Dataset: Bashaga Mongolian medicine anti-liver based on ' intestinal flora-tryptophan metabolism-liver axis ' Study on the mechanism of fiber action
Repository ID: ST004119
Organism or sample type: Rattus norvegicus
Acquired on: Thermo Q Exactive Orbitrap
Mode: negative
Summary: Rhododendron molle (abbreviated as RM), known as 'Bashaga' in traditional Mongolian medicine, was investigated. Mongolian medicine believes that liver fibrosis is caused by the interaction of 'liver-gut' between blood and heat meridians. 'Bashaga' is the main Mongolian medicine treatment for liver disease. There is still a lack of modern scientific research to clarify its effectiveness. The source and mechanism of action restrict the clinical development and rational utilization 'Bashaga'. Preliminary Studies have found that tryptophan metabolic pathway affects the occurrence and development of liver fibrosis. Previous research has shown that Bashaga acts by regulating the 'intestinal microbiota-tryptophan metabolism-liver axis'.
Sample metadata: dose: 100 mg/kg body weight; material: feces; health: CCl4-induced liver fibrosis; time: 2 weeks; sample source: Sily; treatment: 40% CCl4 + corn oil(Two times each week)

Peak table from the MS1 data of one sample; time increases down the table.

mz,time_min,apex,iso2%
313.1143,1.73,5.5e4,-
305.9918,1.73,4.9e4,-
353.0660,1.73,4.9e4,-
440.0255,1.73,4.7e4,-
297.1201,1.73,4.3e4,-
159.9749,1.73,4.1e4,-
335.9897,1.73,4.0e4,-
238.0023,1.73,3.7e4,-
190.0713,1.73,3.6e4,-
236.0772,1.73,3.3e4,-
195.0325,1.73,3.0e4,-
157.9302,1.73,2.7e4,-
445.1311,1.77,3.1e5,-
549.1670,1.77,2.6e5,-
252.0181,1.77,2.5e5,-
194.9962,1.77,2.4e5,-
335.0919,1.77,2.3e5,-
503.1617,1.77,2.0e5,-
235.0455,1.77,1.9e5,-
211.0276,1.77,1.9e5,-
237.0663,1.77,1.8e5,-
253.0927,1.77,1.7e5,-
346.0990,1.77,1.6e5,-
307.0719,1.77,1.6e5,-
333.1302,1.77,1.6e5,-
274.1045,1.77,1.6e5,-
269.0337,1.77,1.6e5,-
428.1405,1.77,1.4e5,-
379.1359,1.77,1.4e5,-
203.0125,1.77,1.4e5,-
566.1569,1.77,1.3e5,-
139.0059,1.77,1.3e5,-
569.1485,1.77,1.2e5,-
519.1563,1.77,1.2e5,-
253.1191,1.77,1.2e5,-
193.0169,1.77,1.2e5,-
299.0982,1.77,1.1e5,-
152.0107,1.77,1.0e5,-
301.1039,1.77,9.9e4,-
311.0985,1.77,9.8e4,-
167.0010,1.77,9.6e4,-
665.2140,1.77,9.5e4,-
239.0228,1.77,9.0e4,-
268.0496,1.77,8.4e4,-
254.0337,1.77,8.4e4,-
281.0876,1.77,8.4e4,-
461.1517,1.77,8.2e4,-
357.1038,1.77,8.0e4,-
146.0561,1.77,7.8e4,-
230.0778,1.77,7.7e4,-
374.0939,1.77,7.7e4,-
202.0714,1.77,7.6e4,-
459.1357,1.77,7.4e4,-
232.0394,1.77,7.4e4,-
225.0988,1.77,7.2e4,-
591.1772,1.77,6.8e4,-
252.0987,1.77,6.6e4,-
201.0874,1.77,6.5e4,-
189.0622,1.77,6.4e4,-
129.0181,1.77,6.3e4,-
319.1143,1.77,6.1e4,-
266.0340,1.77,6.0e4,-
329.1091,1.77,5.9e4,-
629.1689,1.77,5.9e4,-
251.0770,1.77,5.8e4,-
105.0180,1.77,5.7e4,-
327.1303,1.77,5.7e4,-
264.1087,1.77,5.5e4,-
183.0324,1.77,5.3e4,-
415.1460,1.77,5.3e4,-
309.0758,1.77,5.2e4,-
292.1038,1.77,5.2e4,-
253.0023,1.77,5.2e4,-
176.0556,1.77,5.0e4,-
222.0978,1.77,4.9e4,-
343.9946,1.77,4.9e4,-
278.0451,1.77,4.9e4,-
327.5606,1.77,4.8e4,-
216.0510,1.77,4.7e4,-
399.1145,1.77,4.6e4,-
359.0656,1.77,4.4e4,-
589.1619,1.77,4.3e4,-
647.2032,1.77,4.3e4,-
214.0828,1.77,4.3e4,-
327.0934,1.77,4.0e4,-
267.0721,1.77,4.0e4,-
215.0667,1.77,4.0e4,-
238.0386,1.77,3.9e4,-
297.0830,1.77,3.8e4,-
232.0823,1.77,3.8e4,-
329.0545,1.77,3.7e4,-
144.0292,1.77,3.6e4,-
260.0886,1.77,3.6e4,-
239.1145,1.77,3.6e4,-
219.0505,1.77,3.2e4,-
163.0602,1.77,3.2e4,-
303.0051,1.77,3.0e4,-
140.0342,1.77,3.0e4,-
248.0775,1.77,2.8e4,-
171.0765,1.77,2.5e4,-
223.1083,1.80,4.6e5,-
217.0824,1.80,4.0e5,-
187.1080,1.80,3.8e5,-
238.1293,1.80,3.7e5,-
174.0763,1.80,2.4e5,-
220.0393,1.80,2.4e5,-
182.0563,1.80,1.9e5,-
173.0923,1.80,1.8e5,-
318.1305,1.80,1.6e5,-
243.0984,1.80,1.4e5,-
285.0219,1.80,1.3e5,-
145.0971,1.80,1.0e5,-
234.0187,1.80,9.8e4,-
244.0936,1.80,9.8e4,-
267.0986,1.80,9.5e4,-
200.0669,1.80,9.2e4,-
196.0721,1.80,8.4e4,-
236.0230,1.80,8.0e4,-
231.0982,1.80,7.8e4,-
188.0921,1.80,7.3e4,-
486.1578,1.80,7.1e4,-
536.1467,1.80,6.7e4,-
247.0933,1.80,6.2e4,-
174.0399,1.80,6.0e4,-
339.0936,1.80,5.7e4,-
299.1360,1.80,5.5e4,-
337.0779,1.80,5.5e4,-
250.0500,1.80,5.2e4,-
288.1201,1.80,5.2e4,-
168.0770,1.80,5.1e4,-
218.0664,1.80,5.1e4,-
335.1458,1.80,4.9e4,-
245.0776,1.80,4.9e4,-
206.1028,1.80,4.6e4,-
220.0456,1.80,4.5e4,-
478.1415,1.80,4.1e4,-
228.0990,1.80,3.9e4,-
274.0022,1.80,3.7e4,-
250.0389,1.80,3.4e4,-
160.0241,1.80,3.1e4,-
230.1142,1.80,2.6e4,-
306.1128,1.84,1.0e5,-
473.1510,1.84,7.3e4,-
338.1095,1.84,4.9e4,-
275.0884,1.84,4.1e4,-
208.8558,1.84,3.9e4,-
471.1349,1.84,3.0e4,-
214.8794,1.88,3.9e5,-
178.8331,1.88,2.0e5,-
141.8669,1.88,1.7e5,-
168.8860,1.88,1.5e5,-
191.9454,1.88,1.4e5,-
186.8967,1.88,1.1e5,-
216.8761,1.88,9.0e4,-
170.8831,1.88,7.1e4,-
287.9260,1.88,4.5e4,-
212.8841,1.88,3.4e4,-
188.8939,1.88,3.3e4,-
300.9293,1.88,2.9e4,-
195.8543,1.88,2.6e4,-
209.9484,1.91,4.8e5,13
195.9052,1.91,3.2e5,-
146.9648,1.91,3.0e5,-
213.9160,1.91,7.6e4,-
192.9581,1.91,3.8e4,-
219.8449,1.91,3.5e4,-
225.9260,1.95,1.6e5,-
173.9252,1.95,9.2e4,-
129.9351,1.95,5.5e4,-
116.9311,1.95,3.7e4,-
175.9678,1.95,2.9e4,-
176.8740,1.95,2.7e4,-
292.8689,1.95,2.5e4,-
218.8758,1.99,6.7e4,-
205.9148,1.99,6.0e4,-
119.9063,1.99,4.3e4,-
247.8986,1.99,4.0e4,-
237.8388,1.99,2.9e4,-
263.8764,1.99,2.8e4,-
183.8762,1.99,2.8e4,-
257.9146,1.99,2.6e4,-
216.8531,2.01,3.0e5,-
182.9185,2.01,7.7e4,-
163.8964,2.01,7.6e4,-
189.8653,2.01,7.3e4,-
241.9111,2.01,7.1e4,-
235.8434,2.01,6.2e4,-
148.9177,2.01,5.0e4,-
316.7784,2.01,4.5e4,-
172.8625,2.01,4.4e4,-
178.9150,2.01,3.9e4,-
209.9181,2.01,3.6e4,-
205.9351,2.01,3.5e4,-
251.8218,2.01,3.4e4,-
159.8858,2.01,3.1e4,-
161.9246,2.01,2.9e4,-
341.8360,2.01,2.8e4,-
270.9153,2.01,2.7e4,-
333.7806,2.01,2.6e4,-
362.7834,2.01,2.6e4,-
114.9503,2.01,2.6e4,-
207.9179,2.05,1.7e5,-
125.8719,2.05,1.5e5,-
224.9208,2.05,1.4e5,-
206.8601,2.05,7.5e4,-
205.8603,2.05,7.3e4,-
244.8964,2.05,7.3e4,-
161.8488,2.05,6.7e4,-
268.9196,2.05,5.8e4,-
177.8438,2.05,4.6e4,-
183.9123,2.05,4.0e4,-
196.9257,2.05,3.9e4,-
280.8682,2.05,3.6e4,-
164.8351,2.05,3.6e4,-
184.9141,2.05,3.3e4,-
246.8861,2.05,2.8e4,-
244.8843,2.05,2.8e4,-
194.9235,2.05,2.7e4,-
190.9276,2.09,3.7e5,-
122.8929,2.09,2.9e5,-
174.9552,2.09,2.7e5,-
103.9189,2.09,2.6e5,-
307.8558,2.09,2.4e5,-
205.8390,2.09,2.2e5,-
247.8921,2.09,1.8e5,30
207.8360,2.09,1.8e5,-
102.9474,2.09,1.5e5,-
232.8582,2.09,1.4e5,-
146.9223,2.09,1.2e5,-
179.9353,2.09,1.1e5,-
204.8630,2.09,1.1e5,-
224.9083,2.09,1.0e5,-
187.9410,2.09,9.6e4,-
303.8866,2.09,9.4e4,-
234.8554,2.09,9.1e4,-
196.8844,2.09,8.1e4,-
209.8331,2.09,7.7e4,-
198.9356,2.09,6.9e4,-
163.8459,2.09,6.5e4,-
239.9029,2.09,6.4e4,-
230.8742,2.09,6.1e4,-
188.9120,2.09,6.1e4,-
163.9126,2.09,6.0e4,-
214.8918,2.09,5.5e4,-
197.9016,2.09,5.4e4,-
180.9180,2.09,4.7e4,-
246.8638,2.09,4.6e4,-
189.8502,2.09,4.6e4,-
291.8835,2.09,4.5e4,-
152.8939,2.09,4.2e4,-
197.9055,2.09,4.0e4,-
144.9422,2.09,4.0e4,-
336.8586,2.09,4.0e4,-
187.8728,2.09,4.0e4,-
290.8536,2.09,3.7e4,-
305.8401,2.09,3.3e4,-
378.7781,2.09,2.8e4,-
188.9323,2.09,2.8e4,-
276.8676,2.12,4.0e5,-
259.8774,2.12,2.0e5,-
278.8530,2.12,8.2e4,-
215.8679,2.12,8.1e4,-
309.8561,2.12,6.8e4,-
362.8753,2.12,5.8e4,-
246.8950,2.12,5.0e4,-
245.9028,2.12,4.9e4,-
192.9280,2.12,4.7e4,-
320.8861,2.12,4.3e4,-
228.9041,2.12,3.5e4,-
338.8590,2.12,3.4e4,-
232.9387,2.12,3.1e4,-
267.0985,2.12,3.1e4,-
173.8623,2.12,2.9e4,-
229.9154,2.12,2.9e4,-
169.8938,2.12,2.8e4,-
161.8930,2.12,2.7e4,-
189.8698,2.12,2.5e4,-
231.8822,2.16,1.8e5,-
258.9015,2.16,1.3e5,-
216.8804,2.16,1.1e5,-
157.8619,2.16,1.1e5,-
127.8690,2.16,1.1e5,-
286.8964,2.16,9.6e4,-
324.8459,2.16,9.1e4,-
133.0130,2.16,8.7e4,-
217.8651,2.16,6.4e4,-
278.8411,2.16,6.4e4,-
118.9315,2.16,5.4e4,-
197.8889,2.16,4.9e4,-
241.8822,2.16,4.2e4,-
297.8270,2.16,3.6e4,-
250.8456,2.16,3.6e4,-
308.8636,2.16,3.5e4,-
268.8123,2.16,3.5e4,-
250.8580,2.16,3.1e4,-
367.0234,2.16,3.0e4,-
369.8432,2.16,2.9e4,-
170.9405,2.16,2.9e4,-
218.8680,2.16,2.8e4,-
295.8431,2.16,2.8e4,-
221.8746,2.16,2.6e4,-
203.8447,2.19,8.7e4,-
226.9087,2.19,7.6e4,-
188.8575,2.19,7.0e4,-
269.9063,2.19,6.7e4,-
263.8660,2.19,4.1e4,-
180.8987,2.19,4.0e4,-
257.8562,2.19,4.0e4,-
153.0216,2.19,3.5e4,-
241.7929,2.19,2.8e4,-
122.8929,2.22,3.3e5,-
176.8360,2.22,2.2e5,-
210.0877,2.22,1.7e5,-
118.9256,2.22,1.5e5,-
278.8646,2.22,1.2e5,-
208.9357,2.22,8.4e4,-
159.8590,2.22,7.3e4,-
233.8793,2.22,6.3e4,-
233.8555,2.22,5.4e4,-
116.9230,2.22,4.2e4,-
259.8351,2.22,4.2e4,-
326.8463,2.22,3.8e4,-
206.8238,2.22,3.6e4,-
171.8651,2.22,3.4e4,-
248.9214,2.22,3.0e4,-
310.0135,2.22,2.7e4,-
146.9603,2.26,6.7e4,-
261.8748,2.26,6.3e4,-
104.9267,2.26,6.0e4,-
187.8497,2.26,5.9e4,-
149.9120,2.26,5.8e4,-
314.9682,2.26,4.9e4,-
142.8747,2.26,4.3e4,-
233.8431,2.26,4.0e4,-
272.9076,2.26,2.7e4,-
146.0447,2.29,2.8e5,-
163.9278,2.29,1.3e5,-
217.0824,2.29,1.0e5,-
245.9706,2.29,8.2e4,-
180.8301,2.29,6.8e4,-
174.8630,2.29,3.6e4,-
270.9105,2.29,3.4e4,-
324.9485,2.29,3.3e4,-
114.9328,2.33,2.6e5,-
240.9017,2.33,1.9e5,-
278.9919,2.33,7.6e4,-
205.8523,2.33,6.8e4,-
322.1141,2.33,5.9e4,-
112.9843,2.33,4.7e4,-
179.8409,2.33,4.4e4,-
315.9214,2.33,3.9e4,-
159.8928,2.33,3.5e4,-
295.8311,2.33,3.1e4,-
305.8605,2.33,2.8e4,-
207.8315,2.33,2.6e4,-
229.0461,2.33,2.6e4,-
332.9123,2.33,2.5e4,-
251.8456,2.36,4.3e5,-
262.0018,2.36,2.1e5,-
226.8235,2.36,2.0e5,-
203.8551,2.36,1.2e5,-
260.9939,2.36,8.6e4,-
253.8426,2.36,8.1e4,-
242.8872,2.36,7.8e4,-
207.0504,2.36,7.1e4,-
275.0885,2.36,5.8e4,-
215.9960,2.36,5.6e4,-
297.9824,2.36,5.0e4,-
247.8533,2.36,4.3e4,-
172.0606,2.36,3.9e4,-
220.8339,2.36,3.6e4,-
106.9423,2.36,3.6e4,-
264.0020,2.36,3.4e4,-
173.8703,2.36,3.4e4,-
378.9294,2.36,3.3e4,-
299.9777,2.36,3.2e4,-
165.9079,2.36,2.9e4,-
277.9842,2.36,2.7e4,-
303.0049,2.36,2.6e4,-
218.0118,2.36,2.6e4,-
304.9837,2.36,2.5e4,-
187.9041,2.40,3.2e4,-
333.1303,2.43,1.6e5,-
182.0450,2.43,3.4e4,-
151.0060,2.43,3.4e4,-
200.9968,2.43,3.0e4,-
303.1306,2.43,2.6e4,-
139.0501,2.47,4.0e5,-
236.0231,2.47,4.0e5,-
202.0285,2.47,3.5e5,-
187.1080,2.47,3.4e5,-
399.1143,2.47,3.0e5,-
101.0231,2.47,2.7e5,-
244.9389,2.47,2.3e5,-
200.9489,2.47,2.1e5,-
473.1511,2.47,1.5e5,-
140.0818,2.47,1.4e5,-
306.1129,2.47,1.3e5,-
238.9761,2.47,1.1e5,-
288.1202,2.47,1.1e5,-
